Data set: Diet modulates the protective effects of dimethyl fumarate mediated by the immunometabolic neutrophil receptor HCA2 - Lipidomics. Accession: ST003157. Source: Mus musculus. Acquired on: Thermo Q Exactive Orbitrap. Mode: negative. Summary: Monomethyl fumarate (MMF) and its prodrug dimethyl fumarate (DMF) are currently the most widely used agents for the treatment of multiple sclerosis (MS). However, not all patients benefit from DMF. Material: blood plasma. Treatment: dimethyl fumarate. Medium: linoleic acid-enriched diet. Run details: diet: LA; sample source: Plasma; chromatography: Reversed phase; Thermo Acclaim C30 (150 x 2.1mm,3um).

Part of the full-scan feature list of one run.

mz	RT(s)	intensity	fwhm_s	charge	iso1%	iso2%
606.039	2206	5.1e4	13	-	-	-
804.816	2206	5.1e4	14	-	-	-
600.854	2206	4.6e4	11	-	-	-
1465.971	2206	4.3e4	24	-	-	-
329.030	2208	3.5e5	6	-	-	-
383.982	2208	9.0e4	10	-	-	-
902.837	2208	7.0e4	15	-	-	-
968.822	2208	5.2e4	14	-	-	-
782.915	2208	5.0e4	9	-	-	-
622.963	2208	4.3e4	8	-	-	-
900.833	2208	4.1e4	6	-	-	-
512.802	2208	3.9e4	26	-	-	-
626.875	2209	2.2e5	4	-	-	-
830.838	2209	2.1e5	6	-	-	-
694.863	2209	2.1e5	6	-	-	-
762.850	2209	2.1e5	6	-	-	-
898.826	2209	1.6e5	6	-	-	-
558.888	2209	1.6e5	4	-	-	-
966.814	2209	1.0e5	6	-	-	-
844.854	2209	9.6e4	6	-	-	-
850.903	2209	5.7e4	10	-	-	-
698.874	2211	1.0e5	15	-	-	-
766.862	2211	9.6e4	17	-	-	-
834.849	2211	9.3e4	9	-	-	-
630.887	2212	8.4e4	15	-	-	-
683.934	2212	4.2e4	13	-	-	-
751.922	2214	4.9e4	10	-	-	-
547.959	2214	4.6e4	24	-	-	-
1091.861	2214	3.9e4	5	-	-	-
615.947	2215	4.2e4	16	-	-	-
469.783	2216	7.1e4	16	-	-	-
483.799	2233	5.5e4	10	-	-	-
465.788	2246	7.3e4	6	-	-	-
479.804	2246	4.5e4	6	-	-	-
